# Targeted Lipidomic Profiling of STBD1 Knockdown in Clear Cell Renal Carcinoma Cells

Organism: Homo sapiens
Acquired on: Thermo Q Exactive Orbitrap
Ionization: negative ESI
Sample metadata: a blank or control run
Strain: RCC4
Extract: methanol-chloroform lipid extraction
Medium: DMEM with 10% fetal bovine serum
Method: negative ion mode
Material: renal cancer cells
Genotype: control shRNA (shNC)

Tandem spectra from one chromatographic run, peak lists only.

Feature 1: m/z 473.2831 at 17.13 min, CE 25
strong (>30%): 473.2841
medium (5-30%): 149.9713 161.8703 171.9622

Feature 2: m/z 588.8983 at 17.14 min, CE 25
strong (>30%): 112.9840 248.9623 316.9479
medium (5-30%): 119.6679

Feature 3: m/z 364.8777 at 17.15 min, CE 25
strong (>30%): 92.9267 97.4775 102.9555
medium (5-30%): 95.2216 228.9043

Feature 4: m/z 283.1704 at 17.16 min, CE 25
strong (>30%): 283.1678
medium (5-30%): 106.9192 107.0489 163.1123 195.9855 249.1165

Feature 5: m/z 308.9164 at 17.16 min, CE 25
strong (>30%): 104.9526
medium (5-30%): 112.9840 189.8302 220.8517

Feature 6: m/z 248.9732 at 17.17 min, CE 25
strong (>30%): 248.9731
weak (<5%): 112.9843

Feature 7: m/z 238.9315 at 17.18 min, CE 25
strong (>30%): 102.9555
medium (5-30%): 112.9842 195.1387
weak (<5%): 80.9642 99.0683 153.8126

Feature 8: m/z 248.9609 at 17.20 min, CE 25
strong (>30%): 112.9843

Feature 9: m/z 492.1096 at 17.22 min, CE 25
strong (>30%): 456.1340 492.1084
medium (5-30%): 78.2675 97.4752 110.8340 190.8725 214.6862

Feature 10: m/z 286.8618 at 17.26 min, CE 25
strong (>30%): 92.9266
medium (5-30%): 102.9555 187.0979 218.8745

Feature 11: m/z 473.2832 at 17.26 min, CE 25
strong (>30%): 473.2834
medium (5-30%): 97.4763 97.4819 153.2406 155.3898 353.2068

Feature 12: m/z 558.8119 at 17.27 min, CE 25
strong (>30%): 82.8064 92.0395 92.9266 95.1669 97.4765 152.3736 321.2744
